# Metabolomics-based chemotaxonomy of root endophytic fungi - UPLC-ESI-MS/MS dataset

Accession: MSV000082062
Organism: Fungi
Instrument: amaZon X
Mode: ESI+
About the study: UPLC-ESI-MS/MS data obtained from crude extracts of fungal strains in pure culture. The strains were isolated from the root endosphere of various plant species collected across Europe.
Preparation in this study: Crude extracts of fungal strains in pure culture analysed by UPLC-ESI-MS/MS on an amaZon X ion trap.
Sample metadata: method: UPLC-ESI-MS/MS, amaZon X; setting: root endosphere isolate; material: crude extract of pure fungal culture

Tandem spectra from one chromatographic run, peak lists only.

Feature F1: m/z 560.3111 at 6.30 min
[380.3025,16]
[398.3220,100]
[399.2952,27]
[441.1540,28]
[442.2570,9]
[525.2260,7]
[542.3033,18]
[542.9818,6]
[543.2019,10]
[544.3273,8]

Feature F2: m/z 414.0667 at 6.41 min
[209.0998,5]
[251.1967,5]
[267.0223,9]
[384.1080,7]
[394.2307,18]
[395.2308,14]
[396.2520,85]
[397.2814,50]
[398.2761,7]
[412.2592,100]

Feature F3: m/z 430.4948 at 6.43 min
[269.1859,7]
[394.2905,40]
[395.2275,23]
[396.2801,8]
[398.2467,15]
[399.1696,6]
[411.2350,13]
[412.2761,100]
[413.2456,46]
[414.2826,10]

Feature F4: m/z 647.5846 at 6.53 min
[557.2742,28]
[575.2882,13]
[585.2704,21]
[601.3353,22]
[603.2816,100]
[604.2936,39]
[611.2909,12]
[619.3064,18]
[629.2752,98]
[630.2742,40]

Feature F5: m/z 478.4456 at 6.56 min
[380.3366,100]
[381.3166,31]
[382.3276,7]
[398.3162,50]
[399.2709,14]
[459.0199,4]
[460.2166,14]
[462.1213,3]

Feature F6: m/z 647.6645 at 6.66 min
[557.2678,28]
[585.2916,21]
[601.3160,18]
[603.2793,100]
[604.2472,31]
[611.3292,10]
[619.3163,14]
[629.2432,78]
[630.2760,25]
[631.2675,10]

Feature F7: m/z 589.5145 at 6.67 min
[181.1108,11]
[209.1129,24]
[268.1302,15]
[294.0970,7]
[322.1495,100]
[323.1780,20]
[381.2431,25]
[393.1669,84]
[394.2298,15]
[476.1760,6]

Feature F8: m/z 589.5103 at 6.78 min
[181.1335,10]
[209.0885,19]
[268.0672,15]
[322.1412,100]
[323.1167,14]
[381.2230,19]
[393.1991,62]
[394.2529,10]
[530.0194,14]
[570.1132,10]

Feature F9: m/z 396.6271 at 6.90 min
[145.0977,19]
[150.1107,35]
[152.1081,46]
[157.0849,52]
[162.1530,23]
[164.1032,65]
[166.1556,100]
[171.0757,28]
[325.2003,23]
[368.1803,20]

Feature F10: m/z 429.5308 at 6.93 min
[211.1555,8]
[247.1116,10]
[255.1108,9]
[313.1302,15]
[393.2123,32]
[410.1828,32]
[411.2510,100]
[412.2400,45]
[413.2602,18]
[421.1640,9]

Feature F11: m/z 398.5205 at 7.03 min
[142.0584,59]
[145.1087,64]
[157.0134,100]
[173.2191,46]
[253.1788,55]
[327.2599,60]
[355.3256,51]
[380.2442,40]
[382.3859,92]
[383.2495,69]

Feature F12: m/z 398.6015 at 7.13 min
[126.1360,40]
[143.1411,25]
[147.1321,25]
[157.0887,26]
[211.1017,28]
[253.1097,53]
[327.2941,100]
[328.2183,25]
[382.2327,36]
[383.2728,41]

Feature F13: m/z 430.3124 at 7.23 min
[180.0322,32]
[247.1415,4]
[273.0818,100]
[274.1052,19]
[413.2350,3]

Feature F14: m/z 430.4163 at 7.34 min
[180.0291,28]
[247.0896,10]
[273.0970,100]
[274.0912,13]
[393.1852,9]
[395.3187,6]
[411.2437,16]
[412.1420,13]
[413.2449,21]
[414.2034,5]

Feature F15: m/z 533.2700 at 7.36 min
[469.1004,4]
[471.9809,4]
[474.9872,4]
[481.9976,3]
[486.0031,11]
[486.9934,6]
[514.2555,4]
[515.0255,100]
[516.0021,31]
[517.0161,7]

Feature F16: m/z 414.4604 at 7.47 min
[150.1012,100]
[151.1203,15]
[204.1261,72]
[205.0864,8]
[253.1372,8]
[382.2784,68]
[383.2718,17]
[396.2715,84]
[397.2827,32]
[412.3005,8]

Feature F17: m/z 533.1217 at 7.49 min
[397.1674,9]
[415.1162,24]
[416.1632,8]
[486.0638,9]
[486.9915,9]
[513.2041,22]
[514.3164,14]
[515.0307,100]
[516.0574,39]
[517.2065,7]

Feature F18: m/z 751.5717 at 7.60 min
[340.1771,100]
[341.0855,17]
[358.1705,42]
[358.8830,6]
[359.2443,8]
[376.0304,9]
[376.2051,7]
[376.8370,11]
[377.2997,9]
[378.1981,9]

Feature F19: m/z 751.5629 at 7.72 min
[292.1328,23]
[330.2111,10]
[340.1801,52]
[341.1624,11]
[358.1380,100]
[359.1136,22]
[376.1556,6]
[715.1880,10]
[716.2209,4]
[733.2011,5]

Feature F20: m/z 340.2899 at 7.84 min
[211.0972,100]
[251.1050,28]
[253.1010,25]
[279.1286,32]
[292.1194,60]
[305.0565,26]
[310.1429,38]
[311.0590,24]
[322.1663,48]
[323.0928,32]

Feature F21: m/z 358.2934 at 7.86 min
[152.1546,5]
[170.0636,41]
[292.1069,22]
[310.1989,5]
[312.1907,5]
[314.1425,19]
[322.1570,7]
[330.1695,21]
[340.1300,100]
[341.1122,16]

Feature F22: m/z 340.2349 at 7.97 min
[130.0043,34]
[211.0898,100]
[227.1443,34]
[251.1111,60]
[292.0869,53]
[294.1308,35]
[295.1186,46]
[310.1570,84]
[322.1147,90]
[323.1552,54]

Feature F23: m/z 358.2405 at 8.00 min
[170.0477,25]
[186.2171,18]
[201.1693,13]
[292.1279,34]
[296.2656,16]
[297.2128,13]
[314.2210,26]
[338.1693,14]
[339.1475,28]
[340.1643,100]

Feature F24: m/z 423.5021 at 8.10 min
[272.2050,45]
[295.0741,37]
[324.2626,23]
[351.0791,29]
[360.3154,26]
[369.0681,23]
[387.1904,36]
[404.3193,36]
[405.2136,55]
[406.2163,100]

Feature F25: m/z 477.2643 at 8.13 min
[293.2823,21]
[415.1544,24]
[418.1557,24]
[423.2325,22]
[441.2944,27]
[458.3076,41]
[458.9362,35]
[459.1834,100]
[460.2028,55]
[461.1760,31]

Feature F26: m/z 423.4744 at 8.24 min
[223.0714,20]
[324.2379,28]
[363.3116,17]
[369.0785,29]
[377.1661,21]
[379.2053,13]
[387.1719,15]
[405.1984,100]
[406.2498,43]
[407.2171,20]

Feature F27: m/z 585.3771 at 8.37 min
[314.0800,7]
[513.0421,6]
[543.1158,6]
[549.2259,5]
[557.0873,12]
[566.2416,6]
[567.0651,100]
[568.0240,31]
[568.3322,7]
[569.0359,18]

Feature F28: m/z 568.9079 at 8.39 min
[401.2956,8]
[497.3313,5]
[531.0767,73]
[532.0638,23]
[533.0481,6]
[541.2786,5]
[549.0861,100]
[550.0336,37]
[551.0480,11]
[552.1394,6]

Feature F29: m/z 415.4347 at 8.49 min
[119.0918,100]
[120.0920,6]
[127.1066,5]
[133.0598,20]
[246.9727,6]
[258.9849,4]
[277.0270,9]
[279.0748,6]
[295.0172,32]
[397.1401,19]

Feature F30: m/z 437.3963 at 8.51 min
[213.1302,6]
[303.0989,100]
[304.0500,13]
[357.2296,43]
[358.1634,6]
[407.1415,13]
[408.2719,6]
[417.1187,6]
[420.2007,6]
[421.2951,8]
